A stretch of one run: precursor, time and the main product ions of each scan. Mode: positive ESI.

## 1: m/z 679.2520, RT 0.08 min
365.1373 100
337.1015 71
338.1114 11
617.9348 10
584.4443 9
361.0347 8
608.8248 8
335.1911 7
558.8730 7
366.1306 7
441.4734 7
615.6791 7
589.8138 6
366.1516 6

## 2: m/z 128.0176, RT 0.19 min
128.0176 100
110.0063 47
82.0100 15
86.9887 12
111.0065 8
84.9549 6
105.0010 4
100.0230 3
117.0400 3
119.0011 2
119.0250 2
85.0505 2

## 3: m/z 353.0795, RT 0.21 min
353.0773 100
348.9472 24
216.9469 19
220.9824 17
218.9831 12
331.0254 12
106.9477 10
309.9665 10
272.0673 10
230.0726 10
278.9766 9
134.0834 9
289.6961 9
273.9827 9

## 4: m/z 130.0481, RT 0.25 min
130.0495 100
84.0395 53
112.0876 35
128.0191 8
120.0085 7
85.0389 6
111.0515 6
116.0009 6
82.0641 6
113.0880 4
85.0726 4

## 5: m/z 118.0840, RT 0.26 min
118.0835 100
101.0560 25
100.0680 12
83.0480 4
76.9285 4

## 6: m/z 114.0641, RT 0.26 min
114.0642 100
85.0264 12
97.0251 5
104.0125 5
88.9829 5
90.9450 5

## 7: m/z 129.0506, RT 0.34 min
129.0499 100
84.0412 36
102.0571 13
101.0527 9
87.9525 7
110.0056 6

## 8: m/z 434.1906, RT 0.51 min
434.1917 100
379.2425 8
188.9916 8
378.1743 8
171.1066 8
416.1741 8
118.0851 7
285.8980 7
311.3049 7
235.1388 7
392.1798 7
347.1536 7
169.0929 6
415.8127 6

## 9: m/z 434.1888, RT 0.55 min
434.1867 100
416.1869 7
169.1000 6
325.1535 4
241.1723 4
337.1017 4
419.1114 4
173.0553 4
191.0320 4
200.1508 4
315.1536 4
169.0735 3
382.1717 3
148.1162 3

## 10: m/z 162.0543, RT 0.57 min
162.0547 100
112.0255 13
151.0434 10
136.9491 9
133.0246 8
102.0103 8
105.0130 7
132.0443 7
103.0863 5

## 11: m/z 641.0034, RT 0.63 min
282.0872 100
508.1450 91
400.9387 76
581.8126 76
511.0707 74
519.1831 74
451.5331 68
521.0021 68
554.2000 68
611.0835 68
326.9524 65
602.0068 65
522.0076 62
416.9252 59

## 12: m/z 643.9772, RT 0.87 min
641.0028 100
149.0608 40
437.7832 28
602.0308 28
460.0630 22
580.7994 20
486.8561 19
439.4956 18
622.0892 18
531.0133 17
503.2471 16
282.0390 16
488.9205 16
451.1314 15

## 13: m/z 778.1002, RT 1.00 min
157.0827 100
622.0428 11
644.0126 10
446.9709 10
158.0992 10
314.9459 9
465.5447 9
357.9699 7
637.0215 7
661.0582 7
691.9196 7
447.4308 6
465.0182 6
671.8932 6

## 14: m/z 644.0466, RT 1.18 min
640.9834 100
602.0665 60
622.0187 43
286.1054 39
602.0277 39
473.8782 37
368.9418 32
641.5063 32
474.1342 29
512.9901 29
331.1567 28
520.3790 25
531.9368 24
597.8491 24

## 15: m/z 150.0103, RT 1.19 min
132.0008 100
105.0311 93
150.0121 49
135.0496 42
95.0455 34
122.0330 32
137.0358 26
118.0320 23

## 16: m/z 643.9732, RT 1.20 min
602.0168 100
458.4238 49
95.0826 40
641.4935 39
581.9904 37
560.6161 35
149.0584 32
293.0090 31
400.8871 31
641.0101 31
338.1137 29
545.8465 29
476.9835 28
492.0476 25

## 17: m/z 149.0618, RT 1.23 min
149.0593 100
105.0318 14
130.0061 6
132.0001 6
132.9909 5
131.0531 4
84.9572 3

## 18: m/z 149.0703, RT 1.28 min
105.0311 100
130.0041 52
126.0382 38
88.0109 34
102.0445 25
128.0184 25

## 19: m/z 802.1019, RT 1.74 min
181.0825 100
182.0839 22
183.0961 21
698.6745 13
644.0020 11
484.7184 8
633.4486 7
184.0976 7
678.8618 7
623.0336 7
689.5137 7
365.1331 6
753.1990 6
587.0500 6

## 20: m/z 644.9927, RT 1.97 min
384.1643 100
337.1033 92
482.5489 92
491.0029 92
453.9792 85
149.0582 78
506.9244 75
555.9454 75
626.8944 75
207.1050 72
575.9427 70
458.9373 65
582.9434 65
347.0041 62

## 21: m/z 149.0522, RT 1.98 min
105.0294 100
131.0035 34

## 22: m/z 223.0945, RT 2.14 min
223.0961 100
165.0861 8
180.1284 6
203.0749 5
121.0617 5

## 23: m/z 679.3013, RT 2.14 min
365.1387 100
337.1047 47
366.1389 29
337.1891 9
143.0654 8
338.1143 8
185.0823 7
456.9431 7
667.8804 6
230.0611 6
446.0283 6
602.5250 6
367.1414 5
445.2264 5

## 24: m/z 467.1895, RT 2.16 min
467.1956 100
276.0715 14
406.0830 12
379.0729 11
281.1460 9
408.2501 9
359.0580 8
420.1466 8
373.1033 8
158.1118 7
365.8797 7
456.1365 7
201.0875 7
437.0225 7

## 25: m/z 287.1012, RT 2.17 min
287.1032 100
135.0517 11
177.0138 11
143.0828 10
236.1314 10
263.0082 10
251.0918 10
99.0086 9
242.0788 9
116.0686 8
129.0111 8
163.9034 8
244.1340 8
244.0604 7

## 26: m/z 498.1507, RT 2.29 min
185.0797 100
498.1523 43
227.0911 24
133.0469 16
239.1025 15
263.0943 14
317.1231 12
337.1039 11
347.1339 11
167.0757 10
209.0805 10
282.1089 10
115.0462 10
281.1054 10

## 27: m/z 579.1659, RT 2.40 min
579.1672 100
337.1042 37
503.5638 10
531.6359 10
164.0729 9
337.9834 9
469.9522 9
141.0924 9
309.0632 9
422.6764 8
322.1389 8
329.0271 8
520.0594 8
457.0121 7

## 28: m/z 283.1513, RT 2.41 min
283.1482 100
281.1299 16
265.1405 10
259.0288 7
182.0280 6
265.0651 6
281.1631 5
232.9386 5
261.0517 5
237.9914 5
274.1684 5
207.1246 4
215.1081 4
126.0550 4

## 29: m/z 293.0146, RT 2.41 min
293.0184 100
218.0608 13
273.1315 12
135.0899 9
237.1110 9
261.0750 9
99.0430 9
151.1058 9
232.9486 9
291.1188 9
247.0952 9
265.8706 8
282.9861 8
144.9754 7

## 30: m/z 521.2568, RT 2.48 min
521.2585 100
295.1224 7
504.8379 7
519.1785 7
337.1208 7
291.1055 6
377.9619 6
279.0830 6
403.9929 6
519.2133 6
307.1599 6
435.2196 6
466.0834 6
428.0889 5

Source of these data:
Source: Homo sapiens
Instrument: maXis
Study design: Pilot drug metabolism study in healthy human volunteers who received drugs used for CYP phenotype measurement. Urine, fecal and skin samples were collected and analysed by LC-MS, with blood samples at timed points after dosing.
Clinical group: healthy
Material: feces
Project: DrugMetabolism
Accession: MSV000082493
